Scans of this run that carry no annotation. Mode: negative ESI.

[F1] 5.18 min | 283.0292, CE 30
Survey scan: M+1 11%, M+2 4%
strong (>30%): 138.984 157.028 162.985
medium (5-30%): 43.001 118.980 120.979 184.990 248.979

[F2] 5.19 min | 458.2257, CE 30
strong (>30%): 398.200
medium (5-30%): 130.087 145.098 197.095 337.187 354.197 408.184

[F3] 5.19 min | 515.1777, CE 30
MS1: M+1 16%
strong (>30%): 515.179
medium (5-30%): 253.091 485.229
weak (<5%): 144.077 179.056 253.103 255.119 272.137 273.130

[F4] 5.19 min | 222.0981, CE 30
strong (>30%): 60.994

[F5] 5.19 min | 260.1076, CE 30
strong (>30%): 61.992 97.046 145.094 218.103

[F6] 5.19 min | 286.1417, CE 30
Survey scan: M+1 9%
strong (>30%): 171.113 199.108 243.088
medium (5-30%): 61.988

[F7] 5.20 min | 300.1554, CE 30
strong (>30%): 94.030 157.983 273.147
medium (5-30%): 66.035

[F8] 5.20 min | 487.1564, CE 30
strong (>30%): 443.235 457.240 487.156
medium (5-30%): 152.999 241.013 315.055 443.206

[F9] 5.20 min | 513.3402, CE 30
strong (>30%): 513.337
medium (5-30%): 145.103 228.165 242.199 295.214 483.258 487.156
weak (<5%): 167.088 228.192

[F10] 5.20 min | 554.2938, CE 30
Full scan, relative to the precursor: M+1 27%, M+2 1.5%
strong (>30%): 554.293
medium (5-30%): 439.242 439.267

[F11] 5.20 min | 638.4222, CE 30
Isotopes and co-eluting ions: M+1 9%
strong (>30%): 638.416
medium (5-30%): 638.324 638.354 638.374 638.458 638.480

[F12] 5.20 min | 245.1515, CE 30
strong (>30%): 74.027 116.948 165.025 166.987

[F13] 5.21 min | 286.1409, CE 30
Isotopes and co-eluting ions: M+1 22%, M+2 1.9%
strong (>30%): 171.116 199.102
medium (5-30%): 61.990 94.027

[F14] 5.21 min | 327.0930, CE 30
strong (>30%): 72.992 87.058
medium (5-30%): 72.767

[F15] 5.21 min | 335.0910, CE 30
strong (>30%): 173.031 257.051 275.055

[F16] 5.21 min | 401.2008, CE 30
strong (>30%): 73.035

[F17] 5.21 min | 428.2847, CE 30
strong (>30%): 134.047
medium (5-30%): 114.059 145.103 174.076 384.196

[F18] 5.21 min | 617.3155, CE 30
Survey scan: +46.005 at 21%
strong (>30%): 573.303 587.315 617.323

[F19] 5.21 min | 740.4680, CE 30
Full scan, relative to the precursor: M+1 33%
strong (>30%): 740.472
medium (5-30%): 740.431

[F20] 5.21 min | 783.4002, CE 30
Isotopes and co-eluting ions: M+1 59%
strong (>30%): 740.460 783.402

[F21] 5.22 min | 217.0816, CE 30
strong (>30%): 59.014
medium (5-30%): 156.983
weak (<5%): 129.024

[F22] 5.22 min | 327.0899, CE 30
strong (>30%): 72.991

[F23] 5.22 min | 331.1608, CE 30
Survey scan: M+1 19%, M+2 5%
strong (>30%): 61.987
medium (5-30%): 88.041

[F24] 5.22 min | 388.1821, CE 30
strong (>30%): 130.058 172.114 225.144

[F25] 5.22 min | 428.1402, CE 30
strong (>30%): 134.046
medium (5-30%): 269.124 384.184 398.202

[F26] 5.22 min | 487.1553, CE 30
strong (>30%): 171.101 241.012 315.032 443.205 457.231 487.152
medium (5-30%): 400.216 457.258

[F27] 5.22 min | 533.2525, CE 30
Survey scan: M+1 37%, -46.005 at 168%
strong (>30%): 489.240 533.249
medium (5-30%): 489.218

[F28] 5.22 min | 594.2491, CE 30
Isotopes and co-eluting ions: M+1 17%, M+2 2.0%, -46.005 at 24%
strong (>30%): 550.226 594.253
medium (5-30%): 564.225

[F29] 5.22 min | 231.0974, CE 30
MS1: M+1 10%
strong (>30%): 222.987 223.852 226.278 227.217

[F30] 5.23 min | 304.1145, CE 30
strong (>30%): 61.990 63.899 158.088 169.064 188.104
medium (5-30%): 59.017 187.070

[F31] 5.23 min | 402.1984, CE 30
strong (>30%): 144.078 358.173 402.195
medium (5-30%): 61.990 158.956 173.093 267.104 341.149 372.191
weak (<5%): 114.020 159.013

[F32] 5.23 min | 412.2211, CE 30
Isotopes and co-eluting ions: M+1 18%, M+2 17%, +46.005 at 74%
strong (>30%): 126.020 152.992 368.231

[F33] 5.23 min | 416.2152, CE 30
strong (>30%): 61.987 386.201

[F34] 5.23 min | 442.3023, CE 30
strong (>30%): 398.196
medium (5-30%): 145.099
weak (<5%): 129.105

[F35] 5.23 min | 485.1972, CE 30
strong (>30%): 231.098
medium (5-30%): 127.092 171.074 300.160 357.181 357.200 414.203 485.197
weak (<5%): 322.167 440.222

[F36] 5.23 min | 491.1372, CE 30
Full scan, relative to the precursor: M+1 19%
strong (>30%): 61.988

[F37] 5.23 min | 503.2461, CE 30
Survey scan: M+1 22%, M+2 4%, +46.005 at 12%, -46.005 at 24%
strong (>30%): 459.222
medium (5-30%): 503.242

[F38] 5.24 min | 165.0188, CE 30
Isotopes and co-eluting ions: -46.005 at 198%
strong (>30%): 77.039

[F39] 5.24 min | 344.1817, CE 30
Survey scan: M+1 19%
strong (>30%): 130.086 309.152

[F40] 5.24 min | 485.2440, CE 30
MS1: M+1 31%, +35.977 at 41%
strong (>30%): 231.100 282.158 300.167 467.239 485.250
medium (5-30%): 144.083 171.071 335.084

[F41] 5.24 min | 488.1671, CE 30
strong (>30%): 134.048
medium (5-30%): 428.127

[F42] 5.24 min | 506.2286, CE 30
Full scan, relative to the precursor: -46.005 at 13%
strong (>30%): 164.037

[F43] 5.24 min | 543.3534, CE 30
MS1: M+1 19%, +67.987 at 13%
strong (>30%): 455.245 499.276 499.318 499.338 543.355

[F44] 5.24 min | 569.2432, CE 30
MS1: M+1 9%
strong (>30%): 569.250
weak (<5%): 569.305

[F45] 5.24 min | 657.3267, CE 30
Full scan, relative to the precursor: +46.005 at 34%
strong (>30%): 613.342 657.333

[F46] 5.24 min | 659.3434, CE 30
strong (>30%): 659.340
medium (5-30%): 659.313 659.385

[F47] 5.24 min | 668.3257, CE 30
strong (>30%): 668.294 668.334 668.372 668.412

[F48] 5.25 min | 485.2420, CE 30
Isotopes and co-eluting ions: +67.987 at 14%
strong (>30%): 231.099 485.241
medium (5-30%): 201.098
weak (<5%): 322.141

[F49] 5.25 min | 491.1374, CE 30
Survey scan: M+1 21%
strong (>30%): 61.988

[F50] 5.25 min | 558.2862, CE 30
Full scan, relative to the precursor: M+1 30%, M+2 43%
strong (>30%): 528.274 558.287
weak (<5%): 514.259 514.297 528.330

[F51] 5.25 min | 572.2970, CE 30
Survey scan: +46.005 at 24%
strong (>30%): 282.171 528.289
medium (5-30%): 528.321

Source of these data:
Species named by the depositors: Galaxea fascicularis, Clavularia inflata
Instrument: ABI Sciex 6600 TripleTOF
Sample: treatment: control (27 °C); material: whole coral holobiont; method: HILIC, negative mode; time: 72 h
Study: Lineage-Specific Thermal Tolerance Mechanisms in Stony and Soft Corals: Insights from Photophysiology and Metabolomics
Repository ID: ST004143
